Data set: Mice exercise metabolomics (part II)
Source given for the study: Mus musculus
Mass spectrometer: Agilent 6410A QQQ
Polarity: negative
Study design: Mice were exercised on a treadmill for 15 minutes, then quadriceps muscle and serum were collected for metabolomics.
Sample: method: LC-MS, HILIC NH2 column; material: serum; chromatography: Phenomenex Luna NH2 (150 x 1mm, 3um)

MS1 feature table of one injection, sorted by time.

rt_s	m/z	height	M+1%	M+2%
110	170.836	1.1e3	-	-
110	372.138	1.1e3	-	-
110	531.286	1.0e3	-	-
110	271.092	1.0e3	-	-
110	211.067	9.3e2	-	-
110	490.275	8.2e2	-	-
110	367.068	8.2e2	-	-
111	470.256	2.5e3	-	-
111	195.038	1.7e3	-	-
111	515.278	1.6e3	-	-
111	255.828	1.4e3	-	-
111	209.937	1.3e3	-	-
111	417.192	1.2e3	-	-
111	233.003	1.1e3	-	-
111	689.361	1.0e3	-	-
111	172.836	1.0e3	-	-
111	173.962	8.1e2	-	-
112	503.274	2.3e3	-	-
112	233.928	1.4e3	-	-
112	461.279	1.2e3	-	-
113	141.020	3.0e3	-	-
113	162.842	2.4e3	-	-
113	794.954	1.8e3	-	-
113	635.355	1.6e3	-	-
113	621.315	1.4e3	-	-
113	744.956	9.7e2	-	-
113	594.964	9.0e2	-	-
113	443.190	8.8e2	-	-
113	694.961	8.7e2	-	-
113	358.158	8.0e2	-	-
114	199.807	2.7e3	-	-
114	256.241	1.4e3	-	-
114	573.497	1.4e3	-	-
114	201.804	1.0e3	-	-
116	286.912	2.0e3	-	-
116	663.345	1.2e3	-	-
116	92.929	1.2e3	-	-
117	513.290	1.5e3	39	-
117	285.099	1.1e3	-	-
117	880.022	9.9e2	-	-
117	444.240	9.7e2	-	-
117	543.265	8.2e2	-	-
118	629.558	1.2e3	-	-
118	129.093	9.9e2	-	-
118	499.263	9.6e2	-	-
119	601.529	2.3e3	46	-
119	256.237	1.8e3	-	-
119	628.563	1.1e3	-	-
119	705.994	1.1e3	-	-
119	585.327	9.6e2	-	-
119	563.258	9.4e2	-	-
119	603.284	8.6e2	-	-
119	561.261	8.4e2	-	-
120	445.203	1.1e3	-	-
120	489.141	1.0e3	-	-
120	559.261	9.5e2	-	-
121	366.343	1.6e3	-	-
121	591.588	1.3e3	-	-
121	473.218	1.1e3	-	-
121	469.233	8.4e2	-	-
122	417.329	2.9e3	29	-
122	563.557	2.3e3	35	-
122	426.366	1.6e3	-	-
122	375.142	1.5e3	-	-
122	623.576	1.4e3	58	-
122	313.090	1.2e3	-	-
122	471.217	1.0e3	-	-
122	345.105	9.3e2	-	-
122	429.194	9.0e2	-	-
122	402.320	8.6e2	-	-
123	393.105	2.5e3	30	-
123	255.096	2.2e3	-	-
123	248.979	2.0e3	-	-
123	256.242	1.5e3	-	-
123	535.528	1.3e3	-	-
123	92.934	1.0e3	-	-
123	595.544	9.8e2	44	-
123	443.180	9.7e2	-	-
124	286.920	1.1e3	-	-
124	547.253	9.7e2	-	-
124	283.091	9.6e2	-	-
124	308.303	9.6e2	-	-
124	619.297	8.3e2	-	-
124	577.271	8.0e2	-	-
125	154.954	2.3e3	-	-
125	199.177	1.3e3	-	-
125	393.280	1.0e3	-	-
126	395.101	1.2e3	-	-
126	519.230	9.4e2	-	-
127	389.292	9.6e2	-	-
127	619.282	8.1e2	-	-
128	160.843	1.9e3	-	-
128	415.177	1.0e3	-	-
129	208.936	2.8e3	-	-
129	242.177	1.9e3	-	-
129	232.924	1.6e3	-	-
129	162.840	1.6e3	-	-
129	201.802	8.4e2	-	-
131	274.053	9.4e2	-	-
133	241.219	8.5e2	-	-
134	329.100	8.3e2	-	-
137	239.062	1.6e3	28	-
138	283.086	9.8e2	-	-
139	135.895	8.4e2	-	-
140	375.134	1.4e3	-	-
140	413.167	9.3e2	-	-
140	185.154	8.1e2	-	-
142	352.857	1.2e3	-	-
142	559.262	9.2e2	-	-
143	261.057	2.1e3	-	-
143	211.133	2.1e3	-	-
143	258.921	1.8e3	-	-
144	144.066	1.0e3	-	-
145	136.893	1.7e3	-	-
145	94.926	1.4e3	-	-
145	92.929	1.4e3	-	-
145	503.220	9.7e2	-	-
145	329.093	8.3e2	-	-
145	138.020	8.3e2	-	-
146	129.092	1.8e3	-	-
146	258.922	1.8e3	-	-
146	386.821	1.1e3	-	-
146	354.856	1.0e3	-	-
146	473.210	9.4e2	-	-
146	998.013	9.3e2	-	-
146	983.996	9.3e2	-	-
146	429.183	8.5e2	-	-
147	431.175	1.9e3	-	-
147	445.183	1.5e3	-	-
147	447.194	1.1e3	-	-
147	705.992	1.0e3	-	-
147	443.179	9.5e2	-	-
148	1033.989	2.1e3	-	-
148	388.828	1.7e3	48	-
148	1031.979	1.2e3	42	-
148	263.052	1.1e3	-	-
148	407.193	8.8e2	-	-
148	422.786	8.4e2	-	-
149	256.237	2.4e3	-	-
149	855.978	1.7e3	-	-
149	727.994	1.4e3	-	-
149	271.157	1.4e3	-	-
149	116.929	1.3e3	-	-
149	390.823	1.3e3	-	-
149	563.248	1.2e3	-	-
149	453.233	9.1e2	-	-
149	129.056	9.0e2	-	-
149	619.285	8.6e2	-	-
149	424.790	8.5e2	-	-
149	561.248	8.2e2	-	-
150	121.038	2.6e3	-	-
150	505.214	2.6e3	-	-
150	579.252	1.8e3	-	-
150	236.181	1.8e3	-	-
150	637.291	1.7e3	-	-
150	563.254	1.6e3	-	-
150	527.268	1.5e3	-	-
150	577.258	1.5e3	-	-
150	519.224	1.3e3	-	-
150	593.261	1.3e3	-	-
150	469.231	1.2e3	-	-
150	711.324	1.1e3	-	-
150	521.226	1.0e3	-	-
150	727.325	1.0e3	-	-
150	633.298	1.0e3	-	-
150	693.317	9.6e2	-	-
150	113.061	9.3e2	-	-
150	621.297	9.1e2	-	-
150	511.272	8.5e2	-	-
151	543.271	1.1e3	-	-
151	691.332	8.5e2	-	-
152	283.084	2.1e3	-	-
152	617.298	8.3e2	-	-
153	694.956	1.8e3	-	-
153	487.297	1.1e3	-	-
154	790.538	8.0e2	-	-
155	644.957	2.2e3	-	-
155	241.073	1.3e3	-	-
155	271.084	8.9e2	-	-
157	373.117	1.2e3	-	-
157	271.025	1.1e3	-	-
158	594.964	1.8e3	-	-
158	410.101	9.7e2	-	-
158	530.966	9.4e2	-	-
160	544.967	1.5e3	-	-
160	232.922	1.0e3	-	-
161	480.970	1.0e3	-	-
161	194.910	8.3e2	-	-
163	430.977	1.2e3	-	-
163	521.164	8.3e2	-	-
163	251.072	8.3e2	-	-
164	435.153	1.5e3	-	-
165	494.970	1.3e3	-	-
167	180.991	1.6e3	-	-
167	126.032	1.3e3	-	-
167	388.820	8.5e2	-	-
168	794.950	1.3e3	-	-
168	271.089	9.4e2	-	-
169	289.055	2.5e3	-	-
169	489.139	1.4e3	-	-
169	288.063	1.2e3	-	-
169	444.973	1.2e3	-	-
170	330.919	1.7e3	-	-
170	330.976	1.4e3	-	-
172	258.921	2.4e3	-	-
172	280.986	1.3e3	-	-
173	141.018	2.0e3	-	-
173	256.094	1.3e3	-	-
173	394.976	1.1e3	-	-
173	329.090	8.8e2	-	-
174	232.925	2.0e3	-	-
174	694.958	1.2e3	-	-
174	332.916	8.2e2	-	-
175	210.932	2.0e3	-	-
175	457.116	8.5e2	-	-
175	194.909	8.1e2	-	-
176	644.960	1.2e3	-	-
176	286.912	1.2e3	-	-
177	339.035	1.1e3	-	-
177	316.065	9.0e2	-	-
178	225.080	1.1e3	-	-
180	263.055	2.1e3	-	-
180	594.967	1.2e3	-	-
180	345.092	1.0e3	-	-
182	594.961	1.1e3	-	-
182	286.102	1.0e3	-	-
183	473.280	9.4e2	-	-
184	230.987	1.7e3	-	-
184	280.982	1.2e3	-	-
184	312.909	1.2e3	-	-
184	177.042	1.2e3	-	-
185	335.226	2.0e3	-	-
185	345.088	9.8e2	-	-
186	321.210	1.7e3	-	-
187	430.973	9.8e2	-	-
187	330.082	8.7e2	-	-
188	351.219	1.0e3	-	-
190	307.195	1.6e3	-	-
191	494.971	1.1e3	-	-
191	337.204	8.5e2	-	-
194	172.036	2.9e3	-	-
195	380.976	1.2e3	-	-
196	395.389	1.6e3	33	-
196	345.092	9.8e2	-	-
196	388.818	9.5e2	-	-
197	227.202	1.7e3	-	-
197	177.042	1.2e3	-	-
197	315.042	8.8e2	-	-
198	250.144	1.1e3	-	-
198	286.105	9.6e2	-	-
198	279.162	8.3e2	-	-
199	381.373	1.1e3	42	-
200	381.376	1.2e3	41	-
200	383.353	1.1e3	-	-
200	194.989	8.5e2	-	-
201	330.975	1.6e3	-	-
201	339.200	1.3e3	-	-
202	339.197	1.4e3	-	-
203	425.363	9.6e2	-	-
204	475.221	9.3e2	-	-
205	241.217	1.1e3	-	-
205	390.024	1.1e3	-	-
205	411.112	9.5e2	-	-
205	479.116	8.5e2	-	-
206	191.056	2.4e3	-	-
206	353.342	1.3e3	-	-
207	258.924	9.9e2	-	-
209	143.036	1.1e3	-	-
209	280.985	9.4e2	-	-
209	340.329	8.7e2	-	-
210	397.333	1.1e3	36	-
211	430.973	9.0e2	-	-
212	179.056	1.3e3	-	-
215	135.049	1.5e3	-	-
215	325.310	9.8e2	-	-
216	392.021	1.2e3	-	-
216	286.102	1.1e3	-	-
216	217.051	9.9e2	-	-
216	544.963	8.8e2	-	-
217	297.153	3.0e3	-	-
217	315.042	9.7e2	-	-
218	120.039	1.6e3	-	-
218	442.142	1.4e3	-	-
220	644.961	8.4e2	-	-
222	349.018	1.9e3	-	-
222	531.100	1.2e3	-	-
223	312.044	2.9e3	-	-
224	113.025	1.5e3	-	-
224	225.079	1.0e3	-	-
225	149.046	2.0e3	-	-
226	325.024	9.5e2	-	-
226	351.016	9.4e2	-	-
227	297.279	1.8e3	-	-
227	390.021	1.2e3	-	-
227	143.035	1.1e3	-	-
228	280.986	1.2e3	-	-
230	234.004	9.5e2	-	-
231	131.034	1.3e3	-	-
232	71.015	1.6e3	-	-
232	319.242	8.7e2	-	-
234	210.071	2.8e3	-	-
234	211.068	1.7e3	-	-
234	280.984	1.4e3	-	-
234	330.977	1.3e3	-	-
234	444.142	1.2e3	-	-
234	365.266	9.8e2	-	-
234	217.051	9.4e2	-	-
234	326.033	9.0e2	-	-
235	235.065	9.3e2	-	-
236	198.066	1.1e3	-	-
237	430.129	1.7e3	-	-
237	531.106	1.1e3	-	-
238	198.068	9.6e2	-	-
240	281.249	1.0e3	-	-
241	314.043	2.1e3	-	-
241	315.046	8.4e2	-	-
242	251.096	2.1e3	-	-
242	392.016	1.1e3	-	-
242	531.099	1.0e3	-	-
244	230.987	1.7e3	-	-
244	272.076	8.2e2	-	-
245	465.104	9.5e2	-	-
245	444.971	8.4e2	-	-
246	351.222	2.2e3	30	-
246	121.032	1.2e3	-	-
246	444.142	9.6e2	-	-
247	351.219	2.6e3	25	-
247	211.065	1.6e3	-	-
247	225.081	1.2e3	-	-
250	479.122	8.9e2	-	-
255	339.039	8.5e2	-	-
257	250.044	8.9e2	-	-
257	316.064	8.6e2	-	-
259	297.245	1.6e3	-	-
261	121.029	1.3e3	-	-
261	329.094	1.2e3	-	-
262	330.973	8.6e2	-	-
265	332.917	1.0e3	-	-
267	208.072	3.1e3	-	-
268	130.993	2.0e3	-	-
268	314.220	1.7e3	-	-
268	330.977	1.1e3	-	-
270	211.068	1.1e3	-	-
270	288.910	9.3e2	-	-
271	316.060	9.7e2	-	-
273	286.101	9.8e2	-	-
274	329.091	1.3e3	-	-
274	544.967	9.3e2	-	-
276	325.023	1.5e3	-	-
276	250.041	1.1e3	-	-
277	194.907	1.5e3	-	-
278	301.217	3.0e3	23	-
278	257.924	8.8e2	-	-
279	345.088	1.5e3	-	-
280	199.805	1.5e3	-	-
281	304.236	1.2e3	-	-
281	162.840	1.2e3	-	-
281	213.186	8.7e2	-	-
281	262.059	8.6e2	-	-
281	347.088	8.0e2	-	-
284	211.064	1.1e3	-	-
285	330.973	1.1e3	-	-
287	339.035	1.7e3	-	-
287	174.957	8.3e2	-	-
288	199.171	2.6e3	-	-
289	326.030	1.3e3	-	-
289	101.027	8.6e2	-	-
289	257.928	8.2e2	-	-
290	276.049	1.2e3	-	-
290	209.935	1.1e3	-	-
290	394.976	1.0e3	-	-
290	365.033	9.5e2	-	-
291	271.086	1.6e3	-	-
292	233.926	9.1e2	-	-
292	544.965	9.0e2	-	-
292	314.905	8.2e2	-	-
293	325.020	1.7e3	-	-
293	594.963	9.7e2	-	-
294	316.064	1.3e3	-	-
294	288.069	9.9e2	-	-
294	347.087	8.6e2	-	-
295	329.094	1.3e3	-	-
295	391.015	9.5e2	-	-
296	330.079	1.0e3	-	-
296	250.981	8.7e2	-	-
297	331.102	9.3e2	-	-
297	418.077	8.5e2	-	-
298	230.988	1.6e3	-	-
300	430.976	8.6e2	-	-
301	250.042	1.2e3	-	-
301	297.186	9.9e2	-	-
301	235.185	9.9e2	-	-
301	285.184	8.7e2	-	-
301	286.104	8.5e2	-	-
301	271.157	8.5e2	-	-
302	312.909	2.0e3	-	-
304	326.030	1.2e3	-	-
304	336.900	9.7e2	-	-
305	195.034	8.9e2	-	-
306	325.024	1.6e3	-	-
